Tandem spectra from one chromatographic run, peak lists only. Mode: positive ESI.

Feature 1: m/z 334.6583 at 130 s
mass_to_charge = 104.999 | rel = 0.31
mass_to_charge = 108.010 | rel = 0.16
mass_to_charge = 110.039 | rel = 0.13
mass_to_charge = 133.839 | rel = 0.13
mass_to_charge = 140.886 | rel = 0.14
mass_to_charge = 149.033 | rel = 1.00
mass_to_charge = 150.039 | rel = 0.19
mass_to_charge = 198.958 | rel = 0.15
mass_to_charge = 218.996 | rel = 0.14
mass_to_charge = 263.118 | rel = 0.14

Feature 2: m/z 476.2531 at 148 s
mass_to_charge = 138.044 | rel = 0.14
mass_to_charge = 197.082 | rel = 0.22
mass_to_charge = 244.113 | rel = 0.47
mass_to_charge = 271.140 | rel = 0.32
mass_to_charge = 323.168 | rel = 0.22
mass_to_charge = 341.174 | rel = 0.40
mass_to_charge = 346.687 | rel = 0.14
mass_to_charge = 412.230 | rel = 0.20
mass_to_charge = 453.743 | rel = 0.18
mass_to_charge = 476.253 | rel = 1.00

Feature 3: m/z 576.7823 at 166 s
mass_to_charge = 155.055 | rel = 0.21
mass_to_charge = 170.071 | rel = 0.15
mass_to_charge = 203.082 | rel = 1.00
mass_to_charge = 204.088 | rel = 0.23
mass_to_charge = 297.101 | rel = 0.23
mass_to_charge = 337.212 | rel = 0.23
mass_to_charge = 418.201 | rel = 0.18
mass_to_charge = 427.197 | rel = 0.15
mass_to_charge = 453.244 | rel = 0.17
mass_to_charge = 567.793 | rel = 0.27

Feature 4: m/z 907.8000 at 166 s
mass_to_charge = 244.111 | rel = 1.00
mass_to_charge = 360.679 | rel = 0.67
mass_to_charge = 466.723 | rel = 0.73
mass_to_charge = 580.185 | rel = 0.74
mass_to_charge = 644.335 | rel = 0.83
mass_to_charge = 658.705 | rel = 0.64
mass_to_charge = 713.286 | rel = 0.75
mass_to_charge = 756.350 | rel = 0.66
mass_to_charge = 823.803 | rel = 0.75
mass_to_charge = 842.313 | rel = 0.67

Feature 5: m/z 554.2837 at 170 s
mass_to_charge = 213.105 | rel = 0.37
mass_to_charge = 214.108 | rel = 0.13
mass_to_charge = 269.134 | rel = 0.14
mass_to_charge = 331.147 | rel = 0.11
mass_to_charge = 348.183 | rel = 0.10
mass_to_charge = 358.173 | rel = 0.19
mass_to_charge = 434.724 | rel = 0.14
mass_to_charge = 448.220 | rel = 0.21
mass_to_charge = 506.246 | rel = 0.10
mass_to_charge = 554.283 | rel = 1.00

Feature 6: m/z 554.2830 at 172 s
mass_to_charge = 80.918 | rel = 0.14
mass_to_charge = 91.015 | rel = 0.14
mass_to_charge = 213.105 | rel = 0.76
mass_to_charge = 268.119 | rel = 0.22
mass_to_charge = 281.127 | rel = 0.19
mass_to_charge = 446.701 | rel = 0.15
mass_to_charge = 447.668 | rel = 0.15
mass_to_charge = 505.765 | rel = 0.31
mass_to_charge = 545.770 | rel = 0.14
mass_to_charge = 554.281 | rel = 1.00

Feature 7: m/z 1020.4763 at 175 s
mass_to_charge = 136.050 | rel = 0.11
mass_to_charge = 501.286 | rel = 0.11
mass_to_charge = 593.989 | rel = 0.11
mass_to_charge = 632.303 | rel = 0.11
mass_to_charge = 633.284 | rel = 0.11
mass_to_charge = 777.357 | rel = 0.17
mass_to_charge = 778.353 | rel = 0.12
mass_to_charge = 794.821 | rel = 0.11
mass_to_charge = 1012.734 | rel = 0.12
mass_to_charge = 1020.481 | rel = 1.00

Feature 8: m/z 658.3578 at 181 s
mass_to_charge = 182.055 | rel = 0.17
mass_to_charge = 279.120 | rel = 1.00
mass_to_charge = 280.121 | rel = 0.87
mass_to_charge = 338.184 | rel = 0.28
mass_to_charge = 386.722 | rel = 0.51
mass_to_charge = 387.220 | rel = 0.21
mass_to_charge = 484.275 | rel = 0.17
mass_to_charge = 519.283 | rel = 0.20
mass_to_charge = 544.271 | rel = 0.28
mass_to_charge = 658.364 | rel = 0.17

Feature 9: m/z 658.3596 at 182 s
mass_to_charge = 132.072 | rel = 0.13
mass_to_charge = 279.119 | rel = 1.00
mass_to_charge = 280.120 | rel = 0.16
mass_to_charge = 386.717 | rel = 0.11
mass_to_charge = 435.247 | rel = 0.21
mass_to_charge = 435.749 | rel = 0.11
mass_to_charge = 481.280 | rel = 0.11
mass_to_charge = 519.301 | rel = 0.16
mass_to_charge = 519.795 | rel = 0.12
mass_to_charge = 658.357 | rel = 0.23

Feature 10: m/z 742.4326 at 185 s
mass_to_charge = 211.123 | rel = 0.83
mass_to_charge = 310.199 | rel = 1.00
mass_to_charge = 312.141 | rel = 0.48
mass_to_charge = 423.288 | rel = 0.29
mass_to_charge = 425.231 | rel = 0.56
mass_to_charge = 497.311 | rel = 0.32
mass_to_charge = 524.302 | rel = 0.66
mass_to_charge = 525.307 | rel = 0.32
mass_to_charge = 528.333 | rel = 0.61
mass_to_charge = 739.365 | rel = 0.30

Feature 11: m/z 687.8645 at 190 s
mass_to_charge = 136.047 | rel = 0.40
mass_to_charge = 146.068 | rel = 0.23
mass_to_charge = 257.103 | rel = 0.30
mass_to_charge = 267.114 | rel = 0.24
mass_to_charge = 337.087 | rel = 0.21
mass_to_charge = 402.165 | rel = 0.22
mass_to_charge = 403.148 | rel = 0.23
mass_to_charge = 668.292 | rel = 0.32
mass_to_charge = 686.312 | rel = 0.30
mass_to_charge = 687.865 | rel = 1.00

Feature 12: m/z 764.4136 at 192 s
mass_to_charge = 116.040 | rel = 0.12
mass_to_charge = 227.167 | rel = 0.13
mass_to_charge = 261.142 | rel = 0.12
mass_to_charge = 278.148 | rel = 0.12
mass_to_charge = 301.072 | rel = 0.16
mass_to_charge = 377.170 | rel = 0.13
mass_to_charge = 394.071 | rel = 0.17
mass_to_charge = 402.180 | rel = 0.13
mass_to_charge = 744.861 | rel = 0.12
mass_to_charge = 764.414 | rel = 1.00

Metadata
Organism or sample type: Homo sapiens
Mass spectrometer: maXis
Study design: Cross-sectional and some longitudinal sputum samples from adult patients were profiled by untargeted LC-MS/MS to relate sputum metabolome to disease severity and microbiome. Samples were extracted with ethyl acetate/methanol and with ethanol.
Method: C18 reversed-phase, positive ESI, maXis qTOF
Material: sputum
Project: Cross Sectional CF Sputum Samples
MassIVE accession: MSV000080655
